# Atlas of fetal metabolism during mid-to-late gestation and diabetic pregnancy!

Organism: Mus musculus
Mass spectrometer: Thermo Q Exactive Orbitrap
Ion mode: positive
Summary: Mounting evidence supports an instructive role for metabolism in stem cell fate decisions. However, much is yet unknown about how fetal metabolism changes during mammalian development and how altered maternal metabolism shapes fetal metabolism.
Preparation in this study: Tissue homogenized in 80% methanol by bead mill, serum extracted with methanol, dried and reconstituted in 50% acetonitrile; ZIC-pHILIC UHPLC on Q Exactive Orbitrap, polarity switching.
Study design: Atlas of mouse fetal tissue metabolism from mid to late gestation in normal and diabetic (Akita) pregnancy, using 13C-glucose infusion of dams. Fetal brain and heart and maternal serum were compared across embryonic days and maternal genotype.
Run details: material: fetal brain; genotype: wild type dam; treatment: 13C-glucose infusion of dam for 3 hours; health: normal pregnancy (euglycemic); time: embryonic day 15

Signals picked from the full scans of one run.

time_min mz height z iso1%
5.67 76.040 1.7e4 - -
5.67 110.072 1.4e4 - -
5.73 166.072 1.8e5 - -
5.73 194.102 1.1e5 - -
5.73 130.071 8.7e4 - -
5.73 240.108 3.6e4 - -
5.73 290.134 3.5e4 - -
5.73 319.113 2.8e4 - -
5.73 257.074 2.8e4 - -
5.73 155.010 2.7e4 - -
5.73 167.091 2.6e4 - -
5.73 282.048 2.4e4 - -
5.73 478.145 2.2e4 - -
5.78 359.155 1.6e5 - -
5.78 245.149 1.4e5 - -
5.78 267.119 1.1e5 - -
5.78 216.123 4.4e4 - -
5.78 116.143 3.4e4 - -
5.83 171.089 5.0e4 - -
5.83 337.160 4.3e4 - -
5.83 329.004 2.9e4 - -
5.88 160.097 2.0e5 - -
5.88 786.162 6.2e4 - -
5.88 381.179 5.8e4 - -
5.88 119.066 5.7e4 - -
5.88 445.164 5.5e4 - -
5.88 231.096 4.3e4 - -
5.93 71.069 1.7e5 - -
5.93 354.201 1.5e5 - -
5.93 286.175 1.1e5 - -
5.93 235.147 1.1e5 1 28
5.93 157.097 9.0e4 - -
5.93 160.034 6.6e4 - -
5.93 498.280 6.5e4 - -
5.93 232.131 5.5e4 - -
5.93 174.038 5.1e4 - -
5.93 119.046 4.8e4 - -
5.93 119.114 4.5e4 - -
5.93 368.166 3.9e4 - -
5.93 170.069 3.7e4 - -
5.93 73.076 3.6e4 - -
5.93 170.150 3.5e4 - -
5.93 192.074 3.2e4 - -
5.93 97.992 3.0e4 - -
5.93 174.149 3.0e4 - -
5.93 71.073 2.3e4 - -
5.93 261.120 2.2e4 - -
5.99 234.143 2.3e5 - -
5.99 309.147 1.1e5 - -
5.99 119.049 9.9e4 - -
5.99 154.026 9.5e4 - -
5.99 253.115 8.6e4 - -
5.99 219.133 7.5e4 - -
5.99 182.073 7.2e4 - -
5.99 119.095 5.8e4 - -
5.99 244.129 5.4e4 - -
5.99 284.098 5.2e4 - -
5.99 170.116 4.6e4 - -
5.99 211.105 4.5e4 - -
5.99 279.100 3.9e4 - -
5.99 70.063 3.1e4 - -
6.04 229.154 1.6e5 - -
6.04 147.044 1.4e5 - -
6.04 72.072 1.3e5 - -
6.04 123.044 9.9e4 - -
6.04 231.170 9.7e4 - -
6.04 225.087 7.0e4 - -
6.04 387.142 3.9e4 - -
6.04 231.226 3.4e4 - -
6.04 331.170 3.4e4 - -
6.09 204.063 2.1e5 - -
6.09 117.107 1.9e5 - -
6.09 297.144 1.5e5 - -
6.09 226.045 1.2e5 - -
6.09 158.092 1.2e5 - -
6.09 330.168 8.5e4 - -
6.09 220.037 7.8e4 - -
6.09 117.056 6.5e4 - -
6.09 363.154 5.2e4 - -
6.09 209.068 4.7e4 - -
6.15 198.089 1.9e5 - -
6.15 182.015 1.0e5 - -
6.15 182.107 1.0e5 - -
6.15 254.123 8.6e4 - -
6.15 272.079 6.4e4 - -
6.15 162.157 6.2e4 - -
6.15 155.043 6.0e4 - -
6.15 350.101 5.1e4 - -
6.15 162.069 4.0e4 - -
6.15 70.072 2.4e4 - -
6.20 160.155 2.4e5 - -
6.20 162.125 2.4e5 - -
6.20 162.098 2.3e5 - -
6.20 160.079 2.2e5 - -
6.20 162.100 2.2e5 - -
6.20 161.092 2.2e5 - -
6.20 160.109 1.5e5 - -
6.20 371.112 1.3e5 - -
6.20 163.138 1.1e5 - -
6.20 116.097 7.7e4 - -
6.20 183.078 6.1e4 - -
6.20 144.065 4.1e4 - -
6.20 100.076 3.1e4 - -
6.20 85.028 2.2e4 - -
6.25 160.186 1.7e5 - -
6.25 161.130 8.8e4 - -
6.25 188.035 8.8e4 - -
6.25 160.161 8.1e4 - -
6.25 116.043 5.5e4 - -
6.30 213.063 1.2e5 - -
6.30 117.078 1.2e5 - -
6.30 393.168 1.0e5 - -
6.30 212.104 7.3e4 - -
6.30 182.056 7.0e4 - -
6.30 182.147 5.5e4 - -
6.30 369.212 5.3e4 - -
6.30 135.101 5.1e4 - -
6.30 203.102 4.7e4 - -
6.30 146.098 4.3e4 - -
6.30 146.137 3.9e4 - -
6.30 154.044 3.8e4 - -
6.30 217.107 3.0e4 - -
6.30 364.116 2.5e4 - -
6.35 203.139 1.7e5 - -
6.35 407.110 1.3e5 - -
6.35 170.096 1.2e5 - -
6.35 163.091 1.1e5 - -
6.35 247.128 7.0e4 - -
6.35 102.092 4.8e4 - -
6.35 146.980 4.7e4 - -
6.35 170.068 3.9e4 - -
6.35 112.076 3.8e4 - -
6.35 224.113 3.6e4 - -
6.35 146.070 3.5e4 - -
6.35 389.141 2.3e4 - -
6.40 175.133 7.2e4 - -
6.40 136.061 5.4e4 - -
6.40 150.076 4.6e4 - -
6.40 388.138 4.2e4 - -
6.40 204.086 4.2e4 - -
6.40 141.113 3.0e4 - -
6.40 390.144 2.9e4 - -
6.40 260.074 2.6e4 - -
6.46 212.131 1.1e5 - -
6.46 144.102 8.8e4 - -
6.46 156.102 4.2e4 - -
6.46 209.072 4.1e4 - -
6.46 270.119 3.9e4 - -
6.46 175.169 3.9e4 - -
6.46 116.144 2.8e4 - -
6.46 218.102 2.3e4 - -
6.51 203.052 1.8e5 1 24
6.51 212.060 1.5e5 - -
6.51 269.039 1.3e5 - -
6.51 152.047 9.6e4 - -
6.51 139.018 7.7e4 - -
6.51 230.042 5.5e4 - -
6.51 198.097 5.0e4 - -
6.51 158.081 3.2e4 - -
6.51 291.021 3.0e4 - -
6.51 236.150 3.0e4 - -
6.51 97.992 2.7e4 - -
6.51 129.066 2.7e4 - -
6.51 191.110 2.5e4 - -
6.51 234.997 1.9e4 - -
6.51 236.112 1.4e4 - -
6.51 147.101 1.3e4 - -
6.56 180.086 1.3e5 - -
6.56 167.048 9.3e4 - -
6.56 164.066 7.1e4 - -
6.56 262.128 6.1e4 - -
6.56 162.076 5.6e4 - -
6.56 213.016 4.6e4 - -
6.56 104.043 4.3e4 - -
6.56 279.118 3.8e4 - -
6.56 275.134 2.9e4 - -
6.56 334.139 2.7e4 - -
6.56 207.124 2.4e4 - -
6.56 256.263 2.4e4 - -
6.56 166.097 2.0e4 - -
6.56 205.086 1.8e4 - -
6.56 151.112 1.4e4 - -
6.56 380.111 1.3e4 - -
6.61 259.092 1.4e5 - -
6.61 76.040 6.9e4 - -
6.61 342.201 6.6e4 - -
6.61 413.096 5.9e4 - -
6.61 202.071 5.0e4 - -
6.61 168.076 4.3e4 - -
6.61 254.069 3.5e4 - -
6.61 230.027 2.3e4 - -
6.61 244.118 2.1e4 - -
6.61 365.206 2.0e4 - -
6.61 204.078 2.0e4 - -
6.61 104.067 1.9e4 - -
6.61 295.113 1.7e4 - -
6.61 118.121 1.5e4 - -
6.61 189.148 1.3e4 - -
6.61 244.190 1.2e4 - -
6.67 192.050 2.0e5 1 7
